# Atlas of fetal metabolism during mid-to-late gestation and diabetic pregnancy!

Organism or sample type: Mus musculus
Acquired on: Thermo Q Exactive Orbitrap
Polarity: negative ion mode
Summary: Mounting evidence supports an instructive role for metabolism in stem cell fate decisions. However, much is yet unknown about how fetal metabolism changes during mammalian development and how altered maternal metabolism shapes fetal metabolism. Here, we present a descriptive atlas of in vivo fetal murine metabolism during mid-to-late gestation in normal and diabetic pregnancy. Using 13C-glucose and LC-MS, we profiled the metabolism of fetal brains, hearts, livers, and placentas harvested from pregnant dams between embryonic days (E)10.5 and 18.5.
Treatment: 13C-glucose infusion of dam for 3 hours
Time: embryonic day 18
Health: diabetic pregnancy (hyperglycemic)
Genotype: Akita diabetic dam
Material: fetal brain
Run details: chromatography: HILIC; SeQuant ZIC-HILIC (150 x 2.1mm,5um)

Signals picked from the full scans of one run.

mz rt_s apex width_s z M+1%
166.0645 40 1.5e4 20 - -
106.0395 44 1.4e4 38 - -
182.8944 47 4.9e4 24 - -
182.9311 47 3.1e4 44 - -
182.9374 54 1.2e5 24 - -
183.0268 54 1.0e5 41 - -
184.9887 54 4.6e4 40 - -
182.9987 54 2.4e4 31 - -
184.9268 54 1.3e4 17 - -
166.0309 57 2.7e4 44 - -
166.0602 57 2.0e4 41 - -
167.0523 61 2.3e4 27 - -
182.9347 64 1.5e5 52 - -
343.0623 64 1.7e4 65 - -
116.9270 68 1.8e5 14 - -
184.9666 68 8.3e4 44 - -
184.9684 68 2.8e4 34 - -
166.0285 68 2.8e4 37 - -
105.9344 68 2.6e4 17 - -
184.9366 68 2.1e4 27 - -
232.9236 68 2.1e4 51 - -
166.0755 71 3.3e4 24 - -
182.9425 71 2.9e4 40 - -
166.1101 71 2.6e4 75 - -
154.9457 71 2.2e4 55 - -
182.9910 74 1.7e5 58 - -
182.8983 78 1.7e5 53 - -
184.8939 78 5.7e4 94 - -
569.2629 81 2.2e5 9 - -
184.9522 81 4.4e4 47 - -
810.5271 84 1.0e5 12 - -
857.5154 84 9.8e4 15 - -
637.3049 84 8.8e4 27 - -
865.5008 84 8.0e4 24 - -
184.9870 84 6.5e4 94 - -
746.5112 87 2.3e5 24 - -
747.5159 87 2.2e5 18 1 43
183.0292 87 1.5e5 75 - -
485.3494 87 1.1e5 27 - -
882.5259 87 1.1e5 21 - -
546.9489 87 9.5e4 24 - -
547.6254 87 9.3e4 27 - -
367.3572 87 8.8e4 27 - -
283.2130 87 8.4e4 30 - -
772.5270 87 8.3e4 21 1 67
564.3426 87 7.4e4 24 - -
722.5112 87 7.3e4 27 - -
335.1515 87 7.3e4 24 - -
297.2789 87 6.5e4 27 - -
183.0098 87 6.4e4 18 - -
326.1462 87 6.3e4 18 - -
339.3257 87 4.6e4 21 - -
90.9511 87 4.4e4 18 - -
121.3210 90 2.0e5 21 - -
892.5683 90 1.8e5 21 1 58
484.9874 90 1.8e5 15 - -
870.5819 90 1.8e5 30 1 60
816.5371 90 1.7e5 27 1 74
864.5368 90 1.6e5 24 1 65
88.0612 90 1.4e5 21 - -
265.1471 90 1.3e5 21 - -
486.1629 90 1.3e5 15 - -
283.2091 90 1.1e5 15 - -
91.1756 90 9.0e4 12 - -
136.8213 90 5.6e4 18 - -
121.5719 90 5.1e4 21 - -
391.2469 90 4.1e4 30 - -
357.2998 93 2.2e5 27 1 22
269.2481 93 2.1e5 21 - -
297.2426 93 2.1e5 24 1 31
269.2116 93 2.0e5 18 - -
310.3108 93 1.8e5 30 1 32
305.2476 93 1.8e5 21 - -
326.2687 93 1.8e5 21 - -
279.2329 93 1.7e5 24 - -
547.2461 93 1.5e5 21 - -
336.3261 93 1.4e5 18 - -
342.2469 93 1.4e5 21 - -
248.0793 93 1.3e5 21 - -
555.2710 93 1.2e5 21 - -
359.1442 93 1.0e5 24 - -
295.1229 93 1.0e5 18 - -
331.2637 93 9.9e4 21 - -
838.5221 93 8.7e4 18 - -
291.1235 93 7.7e4 21 - -
285.2215 93 7.6e4 27 - -
789.5161 93 7.4e4 24 - -
341.1781 93 7.1e4 21 - -
343.1573 93 6.8e4 15 - -
373.1685 93 6.6e4 18 - -
428.2069 93 6.1e4 24 - -
763.5582 93 6.1e4 33 1 70
341.2690 93 5.4e4 21 - -
70.8159 93 4.5e4 15 - -
220.1458 93 3.4e4 15 - -
846.5845 96 2.3e5 30 1 55
239.0588 96 2.2e5 27 - -
70.0659 96 2.1e5 27 - -
186.1122 96 2.1e5 30 - -
255.2773 96 1.9e5 21 - -
